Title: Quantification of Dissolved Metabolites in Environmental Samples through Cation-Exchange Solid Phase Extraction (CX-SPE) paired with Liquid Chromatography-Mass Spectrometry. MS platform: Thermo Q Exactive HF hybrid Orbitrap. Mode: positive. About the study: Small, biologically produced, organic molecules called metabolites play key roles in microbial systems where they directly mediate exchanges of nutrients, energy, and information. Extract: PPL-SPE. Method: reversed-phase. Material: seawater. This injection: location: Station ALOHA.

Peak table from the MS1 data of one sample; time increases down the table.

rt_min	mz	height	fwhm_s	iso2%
1.32	245.100	7.2e4	3	-
1.32	368.146	6.7e4	7	-
1.32	139.052	3.5e5	3	-
1.32	133.086	3.4e5	2	-
1.32	195.123	2.1e5	3	-
1.32	323.124	1.8e5	44	-
1.32	370.207	1.7e5	4	-
1.32	231.120	1.4e5	3	-
1.32	335.124	8.9e4	6	-
1.32	207.979	8.0e4	2	-
1.32	201.076	7.6e4	12	-
1.33	125.060	2.3e5	8	-
1.33	177.112	2.1e5	3	-
1.33	222.536	1.1e5	4	-
1.33	444.150	9.2e4	4	-
1.33	182.154	8.6e4	15	-
1.33	163.075	8.5e4	65	-
1.33	186.185	7.3e4	14	-
1.33	341.087	7.2e4	6	-
1.33	274.128	7.1e4	7	-
1.33	282.134	5.3e5	3	-
1.33	155.107	1.6e5	9	-
1.33	209.139	1.3e5	2	-
1.33	336.165	1.2e5	5	-
1.33	390.140	1.1e5	55	-
1.33	278.160	1.1e5	8	-
1.33	151.097	1.1e5	5	-
1.33	299.160	9.3e4	6	-
1.33	213.110	9.1e4	1	-
1.33	382.113	7.0e4	2	-
1.34	143.070	3.9e5	4	-
1.34	142.086	3.1e5	4	-
1.34	295.129	1.6e5	58	-
1.34	332.134	1.2e5	56	-
1.34	115.039	1.1e5	3	-
1.34	212.092	1.0e5	21	-
1.34	357.118	8.5e4	3	-
1.34	237.087	8.5e4	5	-
1.34	228.087	8.3e4	19	-
1.34	315.108	6.8e4	19	-
1.34	316.197	4.6e5	4	-
1.34	235.118	4.5e5	3	-
1.34	111.044	4.4e5	3	-
1.34	178.123	2.1e5	20	-
1.34	344.228	1.3e5	4	-
1.34	207.123	1.2e5	2	-
1.34	224.092	1.2e5	6	-
1.34	232.154	1.2e5	12	-
1.34	430.135	1.2e5	43	-
1.34	344.134	1.1e5	57	-
1.34	381.129	1.1e5	43	-
1.34	355.103	8.7e4	37	-
1.34	395.145	7.3e4	5	-
1.34	234.097	7.1e4	3	-
1.34	224.128	6.6e4	7	-
1.35	291.084	1.3e5	3	-
1.35	342.119	1.3e5	50	-
1.35	146.041	1.0e5	3	-
1.35	207.065	9.5e4	4	-
1.35	257.100	9.2e4	3	-
1.35	360.223	9.1e4	3	-
1.35	310.165	8.8e4	22	-
1.35	446.130	8.6e4	23	-
1.35	339.155	8.4e4	17	-
1.35	280.176	8.3e4	2	-
1.35	428.119	7.8e4	13	-
1.35	267.098	7.0e4	3	-
1.35	321.152	1.7e5	5	-
1.35	221.055	1.5e5	3	-
1.35	370.113	1.2e5	31	-
1.35	365.135	1.1e5	28	-
1.35	335.218	1.0e5	3	-
1.35	136.112	9.2e4	7	-
1.35	269.077	8.7e4	2	-
1.35	196.097	8.4e4	38	-
1.35	285.097	7.4e4	3	-
1.35	292.118	6.6e4	2	-
1.35	400.160	6.4e4	7	-
1.36	124.040	9.9e4	13	-
1.36	411.140	9.7e4	24	-
1.36	404.155	9.7e4	48	-
1.36	412.124	8.5e4	22	-
1.36	262.144	7.6e4	17	-
1.36	442.135	7.1e4	3	-
1.36	243.087	6.5e4	3	-
1.37	135.044	4.2e5	4	-
1.37	187.028	3.2e5	3	-
1.37	226.016	2.3e5	3	-
1.37	303.141	1.9e5	4	-
1.37	234.134	1.7e5	3	-
1.37	268.154	1.7e5	13	-
1.37	150.085	1.6e5	3	-
1.37	199.097	1.4e5	25	-
1.37	127.039	1.4e5	7	-
1.37	199.073	1.1e5	2	-
1.37	131.070	1.0e5	7	-
1.37	137.096	9.7e4	17	-
1.37	362.145	9.5e4	42	-
1.37	134.097	9.4e4	8	-
1.37	338.181	9.0e4	2	-
